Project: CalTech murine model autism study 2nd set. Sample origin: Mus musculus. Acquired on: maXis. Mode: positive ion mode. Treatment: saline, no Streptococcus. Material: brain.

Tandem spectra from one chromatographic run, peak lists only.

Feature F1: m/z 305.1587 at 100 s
[86.1002, 8] [98.0613, 5] [119.0841, 6] [129.0994, 6] [132.1033, 8] [146.0620, 9] [188.0725, 20] [220.0632, 7] [246.0835, 8] [268.1839, 8] [288.1245, 6] [289.0862, 5] [291.7992, 8] [305.1569, 100]

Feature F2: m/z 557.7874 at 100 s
[86.0956, 65] [129.1048, 80] [130.0489, 39] [136.0719, 38] [159.1132, 63] [171.1175, 32] [187.1086, 45] [201.0908, 53] [482.2625, 35] [491.2666, 35] [548.7871, 43] [555.3044, 41] [555.5776, 38] [557.7931, 100]

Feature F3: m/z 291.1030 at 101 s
[130.0529, 3] [130.0894, 3] [132.0092, 4] [148.0468, 4] [156.0500, 24] [184.0435, 8] [185.0469, 5] [188.0741, 10] [188.0937, 6] [200.0394, 10] [242.0517, 10] [259.0813, 6] [273.0938, 10] [291.1028, 100]

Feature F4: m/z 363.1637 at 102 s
[120.0676, 24] [120.0813, 29] [129.1007, 14] [132.0121, 16] [144.0130, 19] [199.1068, 19] [205.0671, 21] [216.1157, 15] [217.1287, 28] [249.1275, 21] [251.1060, 13] [306.6960, 15] [361.1828, 15] [363.1632, 100]

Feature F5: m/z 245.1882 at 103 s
[84.0451, 4] [86.0962, 100] [87.1001, 15] [132.0948, 6] [134.0149, 5] [150.0489, 4] [151.0357, 5] [155.1225, 4] [176.0208, 9] [180.1056, 6] [213.1523, 5] [214.0540, 5] [225.0434, 5] [245.1889, 67]

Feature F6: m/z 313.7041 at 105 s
[86.0955, 15] [101.0718, 42] [129.0630, 100] [149.0501, 26] [171.1076, 12] [179.0490, 16] [194.1363, 12] [227.1491, 12] [229.1582, 27] [253.1684, 25] [281.7260, 13] [285.1951, 33] [285.7000, 12] [312.1723, 14]

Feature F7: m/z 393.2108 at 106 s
[129.1016, 15] [131.0827, 9] [174.0571, 8] [195.0936, 11] [228.1338, 20] [255.1078, 9] [276.1354, 15] [292.6939, 8] [294.1481, 8] [303.6894, 8] [350.2038, 9] [373.3665, 13] [374.1697, 12] [393.2083, 100]

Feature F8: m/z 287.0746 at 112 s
[110.0708, 6] [120.0812, 8] [132.0092, 6] [168.1402, 9] [172.0400, 9] [201.9998, 6] [211.0352, 9] [212.9692, 6] [226.0739, 6] [229.0842, 9] [239.1003, 7] [267.0960, 6] [285.1017, 7] [287.0752, 100]

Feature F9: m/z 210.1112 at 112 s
[102.9676, 10] [117.0701, 12] [122.0291, 12] [128.9837, 10] [131.0473, 17] [149.0602, 12] [165.0880, 12] [167.9991, 12] [175.0938, 20] [193.1087, 31] [193.1296, 14] [202.1108, 10] [205.2256, 9] [210.1121, 100]

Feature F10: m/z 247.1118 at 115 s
[101.0409, 19] [144.0694, 10] [145.0904, 9] [147.1209, 9] [149.1359, 14] [157.0396, 9] [174.0493, 13] [179.0238, 12] [200.0858, 22] [205.0662, 11] [213.0903, 12] [223.0427, 11] [243.1075, 13] [247.1097, 100]

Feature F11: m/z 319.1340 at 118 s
[141.0378, 10] [162.0217, 8] [167.0538, 14] [173.0689, 5] [184.0851, 10] [189.0303, 6] [189.0934, 3] [190.0460, 4] [216.1110, 7] [235.1143, 3] [270.0789, 4] [308.1042, 5] [317.1158, 3] [319.1337, 100]

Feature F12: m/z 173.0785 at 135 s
[132.0009, 5] [133.9265, 6] [143.9828, 6] [149.9463, 8] [150.0165, 31] [154.9951, 6] [163.0535, 5] [173.0807, 100]

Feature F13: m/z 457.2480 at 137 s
[86.0942, 37] [116.0334, 22] [134.0466, 65] [183.1123, 22] [183.1471, 12] [201.1240, 100] [202.1246, 12] [229.1166, 44] [326.1661, 15] [334.1867, 32] [334.6882, 12] [344.1416, 14] [344.1808, 33] [352.1888, 11]

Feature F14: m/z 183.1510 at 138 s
[83.9651, 5] [85.0630, 7] [97.9672, 6] [113.9672, 9] [141.1301, 5] [141.9584, 22] [156.1389, 100] [157.1419, 12] [159.9694, 12] [161.0977, 13] [161.9732, 5] [177.9823, 8] [179.1102, 17] [183.1511, 74]

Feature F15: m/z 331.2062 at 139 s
[90.8855, 23] [119.0490, 21] [120.0846, 23] [129.0669, 24] [149.0601, 84] [177.0967, 19] [210.1857, 32] [265.0414, 23] [268.1902, 21] [284.0099, 19] [290.3073, 23] [298.9719, 21] [314.1824, 29] [331.2088, 100]

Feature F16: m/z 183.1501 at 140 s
[77.0044, 8] [97.9710, 19] [113.1001, 16] [141.0184, 9] [141.9559, 12] [143.9966, 9] [152.0674, 9] [156.1407, 38] [157.1409, 25] [159.9699, 44] [160.9890, 9] [161.1019, 22] [177.0019, 10] [183.1510, 100]

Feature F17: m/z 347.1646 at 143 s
[95.0532, 4] [118.0875, 4] [136.0622, 6] [137.0992, 6] [154.1231, 6] [184.1362, 5] [186.1486, 8] [212.1133, 8] [213.1112, 4] [227.0414, 4] [244.1386, 19] [245.1391, 4] [298.1126, 5] [347.1641, 100]

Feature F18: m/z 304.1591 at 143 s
[84.0455, 13] [85.0164, 12] [99.0282, 15] [120.1087, 12] [131.0906, 22] [135.0828, 12] [149.1318, 12] [154.1226, 12] [200.1393, 20] [281.0461, 21] [288.1428, 14] [302.2101, 19] [302.2771, 13] [304.1589, 100]

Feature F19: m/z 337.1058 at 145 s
[99.0577, 8] [101.0587, 12] [124.0572, 8] [146.1152, 18] [215.9196, 8] [229.1549, 8] [230.0444, 10] [237.0260, 8] [243.0909, 9] [252.0684, 10] [259.0157, 11] [319.1705, 8] [335.2262, 8] [337.1046, 100]

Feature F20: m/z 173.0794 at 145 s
[98.9828, 7] [104.0080, 10] [113.0964, 20] [125.1501, 10] [127.0710, 6] [131.9148, 5] [131.9744, 7] [131.9999, 7] [133.0084, 7] [140.0338, 12] [149.9423, 8] [150.0139, 10] [156.1225, 12] [173.0787, 100]

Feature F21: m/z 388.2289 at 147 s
[134.0163, 23] [148.1195, 13] [153.0969, 15] [176.1506, 14] [180.0601, 17] [182.1948, 13] [194.1872, 15] [210.1871, 34] [251.1357, 22] [255.9815, 13] [268.1742, 34] [270.1732, 18] [343.0780, 14] [388.2292, 100]

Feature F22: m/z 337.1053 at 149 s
[87.0067, 12] [119.0861, 10] [148.0843, 7] [153.0441, 10] [154.0343, 10] [159.0841, 9] [161.1043, 8] [179.0233, 11] [220.9980, 10] [269.2347, 8] [303.1209, 7] [317.2085, 17] [318.2380, 12] [337.1090, 100]

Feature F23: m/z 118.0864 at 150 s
[87.7742, 13] [118.0857, 100]

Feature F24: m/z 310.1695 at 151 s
[121.1019, 5] [135.0047, 6] [138.0224, 100] [139.0238, 10] [140.0157, 7] [168.1781, 4] [198.0439, 45] [200.0391, 5] [208.1691, 4] [242.1142, 4] [251.1279, 4] [253.1080, 4] [263.0455, 5] [310.1707, 68]

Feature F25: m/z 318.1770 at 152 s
[85.0619, 7] [145.1035, 8] [163.1131, 10] [182.1562, 33] [183.1642, 7] [197.1059, 10] [214.1839, 12] [223.1150, 9] [240.1437, 37] [258.1494, 20] [263.9763, 8] [286.1489, 8] [299.1948, 7] [318.1736, 100]

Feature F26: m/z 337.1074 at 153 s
[102.0578, 7] [122.0719, 7] [125.0211, 9] [141.1285, 8] [208.1456, 10] [211.0248, 8] [255.0635, 7] [264.0988, 11] [273.0974, 12] [277.2214, 7] [295.1930, 9] [314.1287, 8] [335.2171, 9] [337.1065, 100]

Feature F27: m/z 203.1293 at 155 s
[95.0168, 15] [97.1012, 11] [110.0948, 9] [112.9959, 10] [115.0316, 13] [125.0969, 11] [135.0733, 26] [138.0470, 15] [146.9963, 10] [153.0947, 22] [167.0259, 14] [185.1176, 11] [189.1134, 11] [203.1284, 100]

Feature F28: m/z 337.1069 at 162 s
[122.9995, 11] [136.9310, 11] [142.0793, 11] [154.8936, 13] [165.9851, 11] [176.0408, 11] [186.0692, 12] [189.0986, 14] [195.0233, 12] [210.9899, 14] [258.0936, 12] [290.2766, 20] [299.2020, 14] [337.1054, 100]

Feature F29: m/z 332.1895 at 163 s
[93.0682, 8] [95.0898, 8] [97.0136, 18] [149.0637, 16] [212.1112, 9] [222.0705, 9] [223.1159, 9] [228.1977, 9] [228.2391, 8] [240.1432, 11] [262.1428, 8] [286.1254, 11] [300.1615, 9] [332.1896, 100]

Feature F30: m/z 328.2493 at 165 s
[85.0287, 51] [91.0565, 7] [101.0507, 6] [163.0144, 7] [167.1397, 8] [181.1171, 6] [230.1223, 6] [270.0329, 8] [285.2180, 8] [290.2049, 7] [291.0953, 8] [291.2252, 7] [310.2763, 7] [328.2523, 100]

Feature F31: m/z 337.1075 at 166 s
[119.0509, 9] [169.1087, 11] [221.1197, 11] [233.1022, 10] [249.2767, 11] [266.1537, 10] [299.1907, 12] [308.0954, 11] [316.0905, 10] [317.1533, 16] [317.2166, 15] [335.1877, 11] [335.2244, 18] [337.1090, 100]

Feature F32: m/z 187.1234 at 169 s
[109.1025, 19] [109.9909, 4] [117.9723, 6] [129.0611, 7] [145.0846, 6] [155.0652, 6] [155.1049, 6] [158.9978, 6] [163.0060, 5] [165.0770, 6] [173.1177, 11] [175.0779, 6] [182.9954, 4] [187.1237, 100]

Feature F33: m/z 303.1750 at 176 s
[81.0672, 5] [95.0845, 5] [142.1582, 13] [183.1191, 7] [184.0731, 5] [200.1490, 33] [201.1564, 6] [231.1583, 6] [240.0570, 5] [284.2609, 7] [285.1809, 5] [286.1560, 8] [289.3586, 5] [303.1746, 100]

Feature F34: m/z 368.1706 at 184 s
[143.0902, 22] [151.1118, 14] [159.0863, 16] [165.0760, 13] [169.1156, 18] [205.0948, 14] [210.2251, 14] [264.2856, 20] [266.1430, 15] [279.1258, 14] [320.1633, 15] [328.0558, 15] [350.8998, 15] [368.1687, 100]

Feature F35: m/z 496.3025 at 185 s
[190.1381, 10] [198.0541, 18] [229.0596, 11] [289.0965, 13] [325.0211, 11] [337.6911, 12] [339.2965, 20] [355.2977, 11] [437.1975, 12] [445.0330, 11] [477.2987, 15] [478.2974, 100] [479.2947, 18] [480.3201, 18]

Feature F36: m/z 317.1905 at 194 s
[116.0548, 15] [149.0632, 28] [154.1573, 23] [196.2082, 16] [214.1655, 31] [228.1801, 31] [254.1890, 37] [279.2340, 12] [295.2065, 13] [300.2000, 100] [300.2989, 13] [301.2044, 17] [315.1615, 19] [317.1932, 90]

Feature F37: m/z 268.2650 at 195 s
[110.8823, 7] [131.0016, 20] [135.0485, 8] [137.0468, 15] [139.0591, 6] [139.1077, 6] [151.0487, 6] [188.9771, 10] [191.0514, 7] [213.0191, 7] [242.1542, 9] [249.1795, 6] [251.1822, 6] [268.2674, 100]

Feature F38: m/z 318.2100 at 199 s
[136.0197, 17] [149.0387, 14] [161.0331, 12] [167.1418, 11] [192.0461, 12] [194.9827, 12] [212.1746, 14] [218.1538, 14] [236.0894, 17] [300.2023, 100] [301.1997, 31] [302.1923, 20] [316.3223, 72] [318.2097, 19]

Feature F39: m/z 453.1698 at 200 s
[86.0964, 2] [119.0890, 2] [150.9740, 2] [151.0739, 2] [174.1321, 3] [209.9765, 3] [224.0580, 2] [249.0475, 3] [273.0640, 2] [282.8787, 2] [285.2450, 3] [298.9832, 3] [433.2270, 2] [453.1706, 100]

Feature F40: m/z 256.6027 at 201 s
[107.0842, 28] [135.0797, 100] [136.0913, 17] [151.0531, 10] [169.0536, 28] [199.0687, 11] [200.9557, 10] [209.0416, 13] [214.0721, 11] [225.0204, 18] [236.0883, 45] [237.0686, 17] [245.0936, 43] [254.0975, 41]

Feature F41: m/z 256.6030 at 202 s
[92.0611, 14] [107.0846, 23] [110.9747, 17] [119.0847, 16] [133.0642, 22] [135.0802, 89] [154.9537, 15] [178.0623, 25] [199.0708, 20] [200.9853, 21] [209.0270, 26] [236.0991, 20] [245.0970, 42] [254.1008, 100]

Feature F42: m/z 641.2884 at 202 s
[119.0854, 21] [166.0400, 9] [233.0779, 27] [242.0812, 6] [300.1133, 31] [367.1498, 12] [367.6547, 4] [368.1568, 5] [391.1020, 4] [434.1868, 100] [434.6881, 49] [435.1861, 16] [435.6876, 4] [443.6981, 5]

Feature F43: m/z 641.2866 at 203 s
[119.0860, 24] [136.0650, 6] [153.0333, 7] [166.0397, 12] [175.0427, 10] [203.0244, 6] [233.0754, 29] [243.9465, 6] [254.1045, 6] [300.1093, 35] [434.1870, 100] [434.6896, 44] [435.1988, 20] [437.1918, 10]

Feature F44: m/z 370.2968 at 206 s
[85.0276, 33] [119.0861, 14] [192.0476, 14] [268.2672, 10] [304.9044, 14] [311.2137, 11] [318.9567, 11] [321.0912, 11] [339.3424, 13] [351.1808, 13] [355.2950, 12] [362.2209, 10] [368.2431, 20] [370.2996, 100]

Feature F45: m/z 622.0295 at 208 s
[285.9554, 3] [287.9455, 4] [331.9520, 4] [349.9645, 3] [352.9600, 3] [359.2570, 3] [393.9652, 3] [437.1914, 4] [455.9893, 4] [475.9927, 3] [540.0061, 11] [557.9910, 3] [558.0145, 3] [622.0283, 100]

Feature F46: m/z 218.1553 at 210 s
[116.9865, 9] [120.0451, 57] [171.1037, 16] [172.1152, 13] [177.0066, 10] [183.0394, 9] [189.1331, 14] [192.9981, 10] [193.0201, 12] [195.0023, 9] [205.1218, 11] [207.0708, 15] [210.0156, 13] [218.1572, 100]

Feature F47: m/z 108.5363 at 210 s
[87.0031, 10] [94.9476, 12] [98.5121, 100] [105.0439, 13] [108.5354, 12]

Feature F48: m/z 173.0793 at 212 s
[112.0286, 8] [131.9310, 12] [133.9279, 7] [149.0186, 8] [149.9566, 5] [150.0163, 18] [173.0793, 100]

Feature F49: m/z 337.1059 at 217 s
[152.0523, 9] [179.1132, 8] [221.9584, 10] [236.9179, 8] [241.1108, 10] [257.1566, 9] [263.0091, 9] [303.0765, 11] [314.9924, 9] [318.7235, 8] [331.2153, 9] [335.2078, 15] [335.2351, 9] [337.1088, 100]

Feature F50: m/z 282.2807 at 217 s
[85.0274, 9] [94.8702, 29] [95.0890, 9] [133.0582, 10] [186.0434, 8] [191.0230, 11] [245.2284, 13] [246.0818, 10] [248.9604, 11] [251.9196, 8] [256.1039, 10] [267.1898, 8] [269.0860, 11] [282.2818, 100]

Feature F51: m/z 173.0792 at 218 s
[88.0149, 12] [99.0770, 10] [122.0174, 22] [131.9340, 13] [132.0074, 18] [149.9187, 10] [149.9424, 17] [150.0152, 6] [150.0375, 12] [150.9462, 5] [162.0133, 4] [162.0362, 7] [167.9515, 18] [173.0777, 100]

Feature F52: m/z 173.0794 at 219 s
[108.9146, 5] [131.9542, 7] [149.9440, 23] [150.0133, 44] [150.9565, 14] [173.0783, 100]

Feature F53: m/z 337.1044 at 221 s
[115.0558, 8] [133.0580, 8] [153.0862, 7] [155.0903, 8] [157.0312, 7] [213.0325, 8] [225.0312, 10] [247.1158, 13] [262.8541, 7] [281.2839, 8] [291.1249, 8] [319.1837, 7] [335.2176, 34] [337.1080, 100]

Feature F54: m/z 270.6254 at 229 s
[118.9252, 37] [136.9314, 100] [154.9421, 65] [172.9543, 61] [189.0345, 29] [191.9791, 43] [196.0800, 61] [209.1234, 43] [215.1040, 37] [221.9989, 36] [226.1299, 47] [228.9537, 35] [241.1406, 33] [251.2050, 37]

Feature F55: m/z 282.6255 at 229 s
[97.0981, 32] [118.9199, 33] [123.1132, 22] [128.0763, 22] [136.9303, 100] [154.9449, 62] [156.9821, 28] [172.9524, 66] [197.0521, 21] [210.9713, 24] [224.0657, 23] [228.9805, 52] [246.9910, 44] [268.1898, 26]

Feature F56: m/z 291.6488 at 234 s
[104.1075, 100] [125.0009, 40] [136.9297, 44] [154.0455, 24] [166.9872, 24] [172.9516, 23] [180.9556, 33] [181.0306, 29] [184.0762, 93] [198.9706, 38] [235.0680, 29] [240.1029, 51] [244.0319, 26] [263.1169, 24]

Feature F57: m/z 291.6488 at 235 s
[91.0509, 51] [118.9215, 51] [130.0497, 47] [131.9916, 53] [133.9226, 66] [138.1651, 72] [184.0741, 85] [216.9762, 77] [228.9839, 100] [236.0015, 60] [238.9626, 47] [256.7781, 72] [274.1240, 57] [283.1491, 74]

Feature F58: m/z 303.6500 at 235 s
[81.9080, 68] [85.0463, 70] [87.0239, 66] [95.0845, 98] [107.0929, 82] [139.1479, 86] [166.0608, 64] [210.9675, 66] [214.1570, 64] [227.1601, 75] [228.9713, 70] [253.1038, 66] [256.2120, 100] [258.1743, 89]

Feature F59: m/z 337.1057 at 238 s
[165.0872, 6] [177.0256, 7] [192.9765, 6] [258.9183, 7] [275.1380, 5] [279.1915, 7] [306.2008, 6] [319.2691, 5] [331.1813, 5] [331.2176, 20] [332.1983, 5] [335.2063, 6] [335.2361, 5] [337.1041, 100]

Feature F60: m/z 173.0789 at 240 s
[83.0213, 11] [141.0216, 7] [146.9968, 10] [148.9775, 14] [149.9398, 6] [150.0112, 16] [151.0165, 15] [155.9751, 9] [169.9491, 10] [173.0784, 100]

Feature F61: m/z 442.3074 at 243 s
[90.0520, 8] [121.1010, 8] [130.0690, 5] [132.0772, 89] [135.0000, 6] [136.0610, 5] [173.1350, 6] [185.1199, 5] [235.1329, 5] [236.9690, 5] [281.0607, 6] [402.9905, 5] [423.3290, 6] [442.3034, 100]

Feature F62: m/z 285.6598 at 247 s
[104.1079, 28] [105.0160, 24] [158.0455, 17] [167.0484, 23] [177.0693, 15] [180.9601, 25] [184.0733, 39] [210.9684, 15] [216.9760, 19] [244.0963, 18] [256.1184, 14] [273.0669, 16] [276.8763, 18] [277.1582, 100]

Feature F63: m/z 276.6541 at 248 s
[117.0728, 32] [158.9341, 33] [167.0400, 63] [184.0733, 99] [188.0781, 41] [196.9525, 32] [216.9788, 48] [222.8765, 47] [228.9802, 100] [236.0053, 44] [256.0063, 47] [257.2559, 47] [258.0495, 37] [268.1548, 41]

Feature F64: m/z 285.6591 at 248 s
[85.1005, 53] [104.1091, 100] [105.0481, 30] [118.0666, 31] [144.0738, 42] [158.0407, 49] [179.0054, 34] [184.0720, 56] [198.9710, 57] [228.9740, 59] [242.1872, 52] [270.1921, 43] [276.8947, 43] [277.1605, 40]

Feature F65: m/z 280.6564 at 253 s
[136.9307, 82] [154.9459, 57] [179.0406, 45] [183.1761, 38] [184.0744, 100] [198.9808, 39] [207.0352, 39] [209.1527, 50] [228.9800, 43] [237.2128, 64] [239.0056, 43] [240.1001, 95] [255.0630, 41] [279.0920, 86]

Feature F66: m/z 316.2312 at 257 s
[86.9906, 3] [105.0345, 4] [109.1011, 6] [129.0738, 3] [145.0309, 3] [149.0620, 9] [167.1018, 4] [212.2402, 20] [221.0432, 4] [226.0641, 5] [270.2286, 6] [282.8595, 3] [299.2003, 8] [316.2328, 100]

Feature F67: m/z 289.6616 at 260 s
[92.9854, 22] [104.1070, 30] [148.1156, 53] [165.0235, 22] [167.0165, 21] [184.0756, 100] [206.0613, 22] [214.9421, 26] [229.0927, 23] [240.0968, 50] [252.9592, 23] [256.0023, 52] [274.0137, 27] [288.1323, 23]

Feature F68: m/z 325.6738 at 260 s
[97.0359, 19] [163.1068, 13] [167.0426, 38] [169.0469, 16] [184.0740, 62] [198.9622, 20] [224.1030, 19] [228.9824, 21] [240.0971, 13] [281.1584, 26] [289.8453, 16] [290.1622, 100] [310.3113, 65] [314.0628, 13]

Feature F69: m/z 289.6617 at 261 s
[79.0539, 39] [80.0922, 75] [84.0907, 51] [95.0784, 40] [111.1167, 40] [146.0933, 64] [184.0717, 100] [240.1000, 89] [255.9993, 94] [262.1418, 43] [265.2501, 52] [270.9680, 40] [272.2008, 96] [281.1708, 55]

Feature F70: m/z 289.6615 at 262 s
[118.9242, 63] [138.1023, 68] [164.1113, 58] [165.1144, 61] [184.0748, 100] [202.1651, 68] [214.9435, 85] [233.0849, 54] [240.0967, 93] [247.1291, 58] [277.1647, 81] [279.1499, 88] [280.1341, 68] [284.0107, 63]

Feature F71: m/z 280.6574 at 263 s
[86.0924, 20] [104.1050, 46] [105.1068, 23] [118.9225, 42] [125.0038, 23] [131.0001, 26] [136.9295, 36] [162.9462, 26] [167.0473, 21] [184.0738, 100] [198.9677, 34] [216.9740, 31] [228.9790, 30] [249.9003, 28]

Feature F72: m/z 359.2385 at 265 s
[83.0206, 4] [152.0606, 3] [163.0809, 4] [186.9855, 4] [198.2252, 6] [213.1716, 7] [256.2257, 23] [257.2085, 3] [257.2229, 4] [259.1664, 4] [308.2190, 4] [342.2053, 7] [342.2354, 4] [359.2384, 100]

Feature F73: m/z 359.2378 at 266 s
[87.0229, 5] [101.0190, 4] [116.0168, 7] [198.2294, 12] [209.1190, 5] [256.2131, 47] [263.1842, 5] [277.9794, 6] [308.0604, 7] [309.2082, 6] [313.2285, 7] [342.2067, 24] [357.2719, 5] [359.2385, 100]

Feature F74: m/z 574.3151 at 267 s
[111.0796, 11] [136.0606, 14] [140.0725, 10] [173.0197, 11] [184.0761, 19] [389.3085, 42] [390.3206, 24] [402.3080, 13] [456.0244, 10] [469.2765, 10] [510.6853, 10] [556.3015, 21] [572.3819, 10] [574.3212, 100]

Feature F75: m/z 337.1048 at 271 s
[85.1038, 10] [135.1166, 12] [153.1306, 8] [203.0588, 14] [207.1366, 8] [226.0532, 8] [252.9663, 13] [265.2430, 9] [275.2032, 9] [282.9606, 9] [297.1779, 9] [313.1009, 10] [317.1651, 12] [337.1025, 100]

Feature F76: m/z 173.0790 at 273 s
[84.9658, 12] [116.1064, 11] [131.9283, 10] [132.0005, 11] [149.9381, 15] [150.0154, 20] [151.9382, 11] [158.0381, 9] [167.9464, 13] [173.0796, 100]

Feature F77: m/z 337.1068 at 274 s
[95.0879, 11] [161.0107, 11] [193.9936, 10] [215.0013, 9] [227.0466, 9] [232.0027, 15] [247.1736, 7] [261.0380, 17] [261.0651, 9] [264.1523, 11] [294.2156, 9] [304.2472, 8] [323.2190, 9] [337.1045, 100]

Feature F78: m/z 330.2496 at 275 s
[87.0270, 13] [97.1027, 13] [117.0727, 9] [149.0632, 13] [161.1002, 11] [173.0458, 9] [212.0025, 9] [215.1108, 9] [223.1190, 9] [275.1280, 9] [284.2352, 11] [309.0878, 10] [313.2233, 17] [330.2457, 100]

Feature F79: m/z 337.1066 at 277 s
[121.0645, 11] [133.0662, 9] [143.0758, 9] [158.0399, 12] [209.1194, 9] [218.9062, 12] [226.1559, 9] [227.1039, 15] [246.9459, 9] [275.0054, 10] [292.1483, 14] [299.1021, 10] [335.2434, 12] [337.1094, 100]

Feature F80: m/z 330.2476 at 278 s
[116.0718, 16] [119.0394, 8] [149.0635, 9] [184.0001, 8] [205.0869, 9] [226.2550, 18] [245.0810, 8] [268.1435, 12] [284.2409, 15] [289.1610, 10] [307.2233, 12] [313.2256, 11] [314.2498, 9] [330.2488, 100]

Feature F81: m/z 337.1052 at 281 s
[125.0191, 6] [156.9792, 7] [164.9475, 11] [204.9005, 8] [220.9662, 8] [255.0029, 7] [268.0318, 8] [289.1922, 8] [296.9581, 12] [302.0406, 9] [308.8656, 6] [327.1394, 6] [335.1250, 25] [337.1051, 100]

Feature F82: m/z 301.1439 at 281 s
[130.9982, 12] [161.0148, 9] [207.0586, 12] [220.9822, 11] [228.9419, 13] [231.1057, 13] [233.0119, 12] [255.2589, 13] [269.9388, 12] [272.0633, 11] [283.2497, 11] [299.2062, 21] [299.3538, 10] [301.1418, 100]

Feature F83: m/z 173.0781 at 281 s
[74.9308, 7] [107.9509, 9] [122.0201, 7] [128.0965, 9] [146.9957, 8] [148.0502, 7] [150.0166, 35] [151.0170, 7] [156.0007, 7] [162.0099, 5] [173.0790, 100]

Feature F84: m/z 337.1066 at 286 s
[131.0006, 11] [151.1483, 10] [165.0243, 10] [166.0896, 10] [193.0772, 13] [267.0412, 10] [275.9956, 10] [279.0021, 13] [280.0307, 10] [283.1427, 13] [319.2853, 12] [321.2956, 10] [325.6722, 10] [337.1059, 100]

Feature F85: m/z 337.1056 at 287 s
[98.9850, 9] [151.0724, 10] [151.1011, 10] [193.0224, 10] [193.0788, 8] [225.0690, 7] [294.0089, 8] [300.9441, 14] [319.2211, 7] [327.0967, 10] [332.1287, 7] [332.2689, 10] [335.2216, 11] [337.1045, 100]

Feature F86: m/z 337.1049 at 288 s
[114.0345, 14] [200.9708, 13] [203.9945, 14] [205.0761, 10] [219.1616, 14] [243.0835, 9] [260.8847, 11] [290.1881, 13] [294.2423, 18] [312.9184, 13] [313.0316, 16] [316.8233, 11] [324.3697, 10] [337.1082, 100]

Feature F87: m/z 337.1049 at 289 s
[136.0619, 9] [160.0790, 8] [194.9290, 8] [203.1355, 14] [226.9413, 9] [249.9583, 7] [264.9226, 8] [280.1143, 14] [295.0770, 7] [313.9734, 10] [324.9722, 12] [331.2121, 8] [335.0009, 8] [337.1049, 100]

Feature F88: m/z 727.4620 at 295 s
[89.0607, 2] [133.0844, 2] [156.0721, 1] [184.0742, 9] [185.0795, 1] [199.0909, 1] [375.2024, 2] [463.2487, 1] [641.3486, 4] [642.3590, 2] [655.3699, 1] [723.5028, 3] [724.5164, 3] [727.4609, 100]

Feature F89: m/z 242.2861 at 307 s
[85.0964, 9] [117.0730, 8] [134.9855, 6] [148.0034, 5] [153.9305, 6] [173.1389, 13] [181.0040, 8] [188.1511, 7] [200.2015, 7] [213.0012, 8] [215.1323, 8] [223.1001, 7] [242.2868, 100]

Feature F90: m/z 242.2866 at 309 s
[85.0995, 8] [97.1025, 9] [134.0111, 7] [134.0543, 8] [144.9845, 9] [148.0024, 7] [162.1618, 14] [183.0974, 6] [189.9985, 9] [200.1940, 7] [212.9196, 5] [219.0187, 10] [235.0097, 9] [242.2852, 100]

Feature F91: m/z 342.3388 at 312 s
[136.9301, 8] [187.1183, 6] [255.9725, 8] [267.1609, 9] [277.1514, 8] [283.1687, 7] [283.2625, 100] [284.2690, 28] [301.2184, 24] [311.1582, 6] [322.1492, 7] [340.2608, 7] [340.2985, 8] [342.3398, 88]
